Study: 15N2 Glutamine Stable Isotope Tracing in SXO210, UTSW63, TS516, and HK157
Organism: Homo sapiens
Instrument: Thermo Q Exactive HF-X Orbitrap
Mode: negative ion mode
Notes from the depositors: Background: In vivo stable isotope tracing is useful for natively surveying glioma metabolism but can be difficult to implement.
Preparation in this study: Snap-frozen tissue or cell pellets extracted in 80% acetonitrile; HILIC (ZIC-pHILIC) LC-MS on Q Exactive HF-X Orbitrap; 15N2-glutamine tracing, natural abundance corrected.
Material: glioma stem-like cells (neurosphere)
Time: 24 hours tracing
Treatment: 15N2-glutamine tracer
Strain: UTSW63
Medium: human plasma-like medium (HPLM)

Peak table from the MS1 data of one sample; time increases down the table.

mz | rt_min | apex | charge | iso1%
376.054 | 7.21 | 5.3e4 | - | -
132.030 | 7.21 | 5.3e4 | - | -
316.033 | 7.21 | 5.3e4 | - | -
336.036 | 7.21 | 5.1e4 | - | -
116.928 | 7.21 | 4.9e4 | - | -
300.059 | 7.21 | 4.6e4 | - | -
144.975 | 7.21 | 4.0e4 | - | -
297.026 | 7.21 | 3.7e4 | - | -
181.071 | 7.23 | 4.5e5 | 1 | 6
152.002 | 7.23 | 1.4e5 | - | -
140.986 | 7.23 | 1.1e5 | - | -
270.007 | 7.23 | 1.0e5 | - | -
224.848 | 7.23 | 6.3e4 | - | -
214.975 | 7.23 | 5.3e4 | - | -
496.013 | 7.23 | 4.6e4 | - | -
272.004 | 7.23 | 4.4e4 | - | -
169.031 | 7.23 | 4.0e4 | - | -
211.965 | 7.23 | 3.6e4 | - | -
114.027 | 7.23 | 3.3e4 | - | -
217.048 | 7.25 | 2.8e5 | - | -
219.045 | 7.25 | 8.3e4 | - | -
278.903 | 7.25 | 3.8e4 | - | -
184.938 | 7.25 | 3.5e4 | - | -
116.972 | 7.27 | 6.3e5 | - | -
94.925 | 7.27 | 3.4e5 | - | -
153.017 | 7.27 | 5.4e4 | - | -
320.913 | 7.27 | 5.4e4 | - | -
119.037 | 7.29 | 4.5e4 | - | -
205.052 | 7.29 | 4.4e4 | - | -
165.019 | 7.31 | 6.0e5 | - | -
242.051 | 7.31 | 4.0e5 | 1 | 9
238.910 | 7.31 | 8.4e4 | - | -
224.846 | 7.31 | 6.4e4 | - | -
74.962 | 7.31 | 4.2e4 | - | -
176.981 | 7.31 | 4.0e4 | - | -
254.884 | 7.31 | 3.5e4 | - | -
113.024 | 7.33 | 4.8e5 | - | -
71.014 | 7.33 | 2.0e5 | - | -
239.077 | 7.33 | 1.6e5 | - | -
120.038 | 7.33 | 1.4e5 | - | -
